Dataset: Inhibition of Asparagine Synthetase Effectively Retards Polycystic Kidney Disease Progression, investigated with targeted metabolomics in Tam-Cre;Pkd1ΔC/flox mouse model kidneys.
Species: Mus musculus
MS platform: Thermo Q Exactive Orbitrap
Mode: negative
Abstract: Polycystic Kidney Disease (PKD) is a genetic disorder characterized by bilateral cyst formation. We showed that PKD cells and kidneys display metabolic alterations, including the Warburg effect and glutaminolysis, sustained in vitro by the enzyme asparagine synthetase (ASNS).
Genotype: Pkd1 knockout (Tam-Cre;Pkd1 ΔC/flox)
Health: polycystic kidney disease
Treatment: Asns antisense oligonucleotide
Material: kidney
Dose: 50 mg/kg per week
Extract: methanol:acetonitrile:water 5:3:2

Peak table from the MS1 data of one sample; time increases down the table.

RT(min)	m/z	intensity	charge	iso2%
0.57	174.947	6.6e4	-	-
0.58	289.033	3.7e5	-	-
0.58	282.916	2.5e5	-	-
0.58	482.102	2.2e5	-	-
0.58	319.566	1.4e5	-	-
0.58	319.044	1.2e5	-	-
0.58	523.999	1.2e5	-	-
0.58	315.081	7.1e4	-	-
0.58	87.020	6.0e4	-	-
0.58	343.020	3.3e5	-	-
0.58	266.005	2.7e5	-	-
0.58	304.044	2.0e5	-	-
0.58	318.060	1.9e5	-	-
0.58	204.004	1.9e5	-	-
0.58	547.121	1.7e5	-	-
0.58	251.989	1.5e5	-	-
0.58	533.106	1.5e5	-	-
0.58	356.999	1.1e5	-	-
0.58	261.038	1.1e5	-	-
0.58	238.940	1.0e5	-	-
0.58	80.002	9.6e4	-	-
0.58	301.065	9.2e4	-	-
0.58	210.931	8.5e4	-	-
0.58	289.116	8.2e4	-	-
0.58	100.040	7.8e4	-	-
0.58	340.918	6.3e4	-	-
0.58	107.025	5.8e4	-	-
0.59	279.567	6.2e5	2	-
0.59	230.007	4.5e5	-	-
0.59	333.059	3.6e5	-	-
0.59	425.081	3.4e5	1	-
0.59	216.981	3.0e5	-	-
0.59	585.077	2.9e5	-	-
0.59	322.045	2.9e5	-	-
0.59	232.976	2.8e5	-	-
0.59	131.035	2.7e5	-	-
0.59	292.923	2.7e5	-	-
0.59	640.140	2.5e5	-	-
0.59	205.035	2.2e5	-	-
0.59	348.087	2.1e5	-	-
